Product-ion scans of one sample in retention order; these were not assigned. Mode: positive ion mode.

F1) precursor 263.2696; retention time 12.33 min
123.0805 (4), 132.1384 (100), 137.0965 (3), 203.1071 (3), 217.1588 (3), 245.1167 (3), 245.1534 (6), 245.2260 (4)

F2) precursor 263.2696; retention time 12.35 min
132.1353 (100), 245.1918 (26)

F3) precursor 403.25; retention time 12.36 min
123.0081 (7), 239.0995 (5), 255.1560 (10), 271.1906 (8), 283.2849 (100), 284.2817 (42), 311.1989 (5), 329.1142 (78), 343.2836 (8), 345.2492 (12), 347.1824 (8), 357.3701 (9), 358.3468 (7), 361.3698 (9), 367.3268 (8), 384.4045 (12), 385.2907 (81), 386.2379 (37)

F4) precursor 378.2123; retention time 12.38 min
85.0901 (16), 95.1291 (24), 97.0998 (57), 98.9975 (69), 101.1087 (29), 111.0453 (38), 113.0553 (54), 114.9811 (54), 123.1525 (21), 137.1423 (18), 141.1755 (37), 155.1469 (21), 157.1610 (46), 171.0007 (18), 248.1238 (40), 343.2065 (30), 360.2540 (96), 361.2411 (100)

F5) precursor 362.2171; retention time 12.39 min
95.1187 (5), 97.1143 (18), 99.1209 (18), 101.0796 (11), 113.0663 (19), 115.1375 (14), 151.1114 (5), 157.1508 (17), 181.1666 (6), 215.2086 (7), 243.2762 (9), 295.2317 (7), 299.2064 (7), 305.1529 (6), 326.1677 (7), 327.2734 (12), 344.3168 (32), 345.2242 (100)

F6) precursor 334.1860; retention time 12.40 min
99.1366 (12), 109.1124 (11), 111.1491 (14), 113.0950 (21), 115.0742 (22), 123.0651 (16), 149.1110 (26), 157.1854 (18), 167.1348 (31), 169.1459 (23), 171.2063 (27), 215.1624 (19), 241.1292 (10), 257.0896 (19), 274.2874 (11), 299.1240 (15), 316.1801 (56), 317.2328 (100)

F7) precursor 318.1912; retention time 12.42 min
97.0841 (14), 99.0477 (20), 101.0608 (7), 109.0783 (7), 113.1136 (10), 115.0914 (7), 123.1049 (4), 125.0443 (5), 127.1635 (5), 141.0709 (4), 155.1634 (4), 157.0714 (37), 169.1326 (9), 203.0895 (4), 242.9734 (7), 283.2288 (8), 300.3239 (14), 301.1694 (100)

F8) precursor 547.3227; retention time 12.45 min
417.3073 (31), 429.0508 (7), 431.2521 (7), 433.2813 (7), 447.4624 (7), 459.2891 (18), 473.4047 (11), 485.3794 (7), 487.3567 (22), 489.1138 (16), 501.4513 (9), 503.4783 (8), 511.3439 (9), 512.2587 (16), 528.6105 (24), 529.4253 (100), 530.3160 (59), 538.6284 (14)

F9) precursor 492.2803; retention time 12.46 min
111.0617 (9), 113.0131 (14), 123.1117 (11), 125.0848 (10), 157.0035 (16), 362.2230 (40), 403.4270 (9), 404.3210 (10), 430.4012 (9), 432.2768 (25), 441.2043 (8), 445.3341 (9), 447.2910 (11), 457.3094 (28), 473.4250 (21), 474.3495 (100), 475.2428 (69), 483.8271 (20)

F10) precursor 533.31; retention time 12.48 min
255.2313 (8), 305.0351 (9), 359.2592 (10), 403.3189 (26), 419.2561 (9), 445.3300 (25), 459.3826 (9), 473.3472 (27), 475.3571 (19), 487.4270 (11), 489.3932 (12), 497.3837 (12), 498.3606 (18), 514.5676 (18), 515.4296 (100), 516.2772 (50), 524.8358 (77), 527.6015 (8)

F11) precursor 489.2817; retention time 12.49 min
283.2424 (6), 329.2089 (9), 357.2526 (6), 359.2500 (16), 369.1723 (6), 401.2433 (23), 412.3825 (5), 415.2504 (6), 429.2184 (14), 431.2630 (18), 433.3645 (7), 443.3349 (9), 445.3933 (7), 453.2863 (10), 454.2827 (11), 471.2869 (100), 472.2328 (51), 480.7923 (64)

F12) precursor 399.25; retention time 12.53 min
199.0869 (15), 299.1709 (100), 381.3352 (8)

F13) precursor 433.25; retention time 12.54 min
141.1194 (7), 249.1942 (5), 289.1371 (9), 303.2682 (11), 313.3171 (6), 319.1012 (7), 320.8899 (7), 345.2777 (9), 373.1807 (12), 375.2205 (16), 382.2917 (5), 387.3377 (10), 389.3542 (10), 397.3027 (11), 398.2363 (10), 414.4425 (9), 415.3322 (100), 416.2737 (93)

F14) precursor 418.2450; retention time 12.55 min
195.1871 (6), 275.1001 (16), 289.2739 (5), 293.2075 (11), 331.3042 (10), 345.1217 (6), 359.2337 (9), 360.2985 (7), 361.2236 (10), 363.1515 (20), 373.3030 (12), 375.3100 (13), 383.3806 (14), 384.1951 (5), 400.6717 (5), 401.3084 (100), 402.2840 (29), 410.8534 (6)

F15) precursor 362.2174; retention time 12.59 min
97.1088 (22), 99.0834 (21), 101.0435 (16), 111.1318 (11), 113.0311 (14), 115.0988 (14), 123.0799 (11), 139.0911 (4), 157.0478 (15), 215.0102 (8), 232.1031 (8), 271.0734 (5), 299.2540 (5), 317.2571 (5), 327.2100 (11), 343.1336 (5), 344.3396 (43), 345.1670 (100)

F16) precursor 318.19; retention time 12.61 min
95.1305 (6), 97.1346 (13), 99.0727 (19), 101.1234 (7), 109.0835 (5), 113.0882 (10), 115.1304 (8), 125.1209 (4), 127.1340 (5), 141.0625 (4), 157.0559 (42), 165.1110 (4), 169.0715 (11), 183.1577 (5), 243.1658 (8), 283.2087 (8), 300.3210 (14), 301.1736 (100)

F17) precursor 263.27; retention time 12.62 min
132.1384 (100), 217.1587 (3), 245.1171 (4), 245.1534 (6)

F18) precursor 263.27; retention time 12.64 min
132.1434 (100), 245.2078 (24)

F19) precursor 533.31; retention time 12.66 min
329.2426 (11), 343.1611 (17), 403.3441 (28), 433.2582 (10), 445.3371 (29), 457.3718 (14), 459.2318 (14), 473.3780 (40), 475.2247 (31), 487.3471 (18), 489.4409 (10), 497.3209 (22), 498.3695 (21), 514.7414 (13), 515.4081 (100), 516.3184 (51), 521.8599 (9), 524.8542 (70)

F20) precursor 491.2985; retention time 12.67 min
111.1444 (11), 113.1329 (18), 123.1251 (21), 137.0828 (9), 141.1612 (12), 157.1395 (9), 248.2875 (10), 362.3664 (34), 404.3971 (12), 417.1749 (10), 432.3579 (23), 434.3914 (10), 447.3600 (9), 457.3396 (28), 473.3705 (29), 474.3886 (100), 475.3201 (82), 484.2892 (16)

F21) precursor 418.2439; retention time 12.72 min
123.0571 (7), 127.0515 (24), 275.1101 (21), 289.1436 (10), 293.1753 (16), 307.2493 (8), 331.1912 (8), 345.1812 (8), 359.2295 (16), 361.2512 (15), 363.2014 (29), 373.2661 (13), 375.1980 (8), 383.2706 (14), 384.1518 (13), 400.6553 (10), 401.3369 (100), 402.2123 (25)

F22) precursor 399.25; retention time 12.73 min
199.0418 (14), 299.1728 (100), 299.8164 (3), 381.2029 (8)

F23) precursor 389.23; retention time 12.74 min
111.1196 (20), 132.1379 (53), 135.1174 (20), 149.0240 (100), 176.0047 (22), 181.9565 (22), 196.9308 (18), 205.8226 (21), 229.8719 (22), 296.3334 (26), 331.1754 (22), 333.8928 (22), 371.2636 (45)

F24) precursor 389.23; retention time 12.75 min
149.1049 (6), 151.0822 (6), 219.2518 (5), 258.2380 (10), 259.2259 (5), 269.1669 (9), 279.1732 (15), 301.2930 (7), 325.1804 (5), 329.1486 (11), 331.2764 (6), 343.3547 (8), 345.2777 (4), 347.1985 (6), 353.3813 (6), 354.2116 (8), 371.2955 (100), 372.2422 (70)

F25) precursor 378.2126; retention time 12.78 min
93.0487 (14), 99.0523 (57), 111.1447 (18), 113.0723 (39), 115.0615 (31), 123.0676 (37), 137.0777 (21), 141.1317 (34), 157.1431 (47), 159.1825 (11), 165.2121 (10), 191.1429 (14), 231.2331 (10), 248.1747 (24), 327.2563 (11), 336.2357 (11), 360.2887 (100), 361.2455 (79)

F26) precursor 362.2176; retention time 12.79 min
95.0578 (5), 97.1291 (19), 101.0756 (9), 111.0970 (10), 113.0534 (18), 115.1265 (10), 123.1299 (13), 132.1507 (4), 157.0880 (12), 171.1142 (4), 232.1960 (9), 284.8290 (5), 295.0150 (7), 302.1895 (10), 317.2389 (6), 327.2431 (6), 344.2580 (31), 345.1463 (100)

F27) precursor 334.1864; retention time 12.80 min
97.0943 (29), 99.0314 (14), 101.1386 (24), 111.1461 (11), 113.0610 (23), 141.1650 (11), 149.0583 (16), 155.1714 (7), 157.1441 (13), 167.1561 (20), 169.1167 (22), 171.0934 (20), 203.2090 (8), 215.2003 (12), 274.1865 (12), 298.9411 (16), 316.2171 (57), 317.1625 (100)

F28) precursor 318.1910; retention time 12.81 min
95.1341 (4), 97.0475 (11), 99.0331 (18), 101.0594 (6), 108.9884 (7), 113.1177 (7), 115.0775 (6), 123.1370 (4), 125.0390 (6), 127.0484 (5), 157.0354 (32), 165.1258 (4), 169.1572 (10), 183.1100 (6), 242.9615 (8), 283.2184 (9), 300.1361 (10), 301.1422 (100)

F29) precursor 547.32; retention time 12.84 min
123.0930 (5), 357.2770 (10), 415.2744 (7), 417.2892 (23), 427.2367 (5), 431.1159 (7), 459.3861 (17), 471.3638 (6), 485.4922 (6), 487.3320 (24), 489.3308 (15), 503.3361 (7), 511.3681 (8), 512.2749 (10), 528.6066 (13), 529.4246 (100), 530.3723 (48), 538.5117 (12)

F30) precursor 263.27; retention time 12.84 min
123.0805 (4), 132.1385 (100), 137.0963 (3), 217.1588 (3), 245.1178 (4), 245.1539 (7), 245.2266 (4)

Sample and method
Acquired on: LTQ Velos ETD
Run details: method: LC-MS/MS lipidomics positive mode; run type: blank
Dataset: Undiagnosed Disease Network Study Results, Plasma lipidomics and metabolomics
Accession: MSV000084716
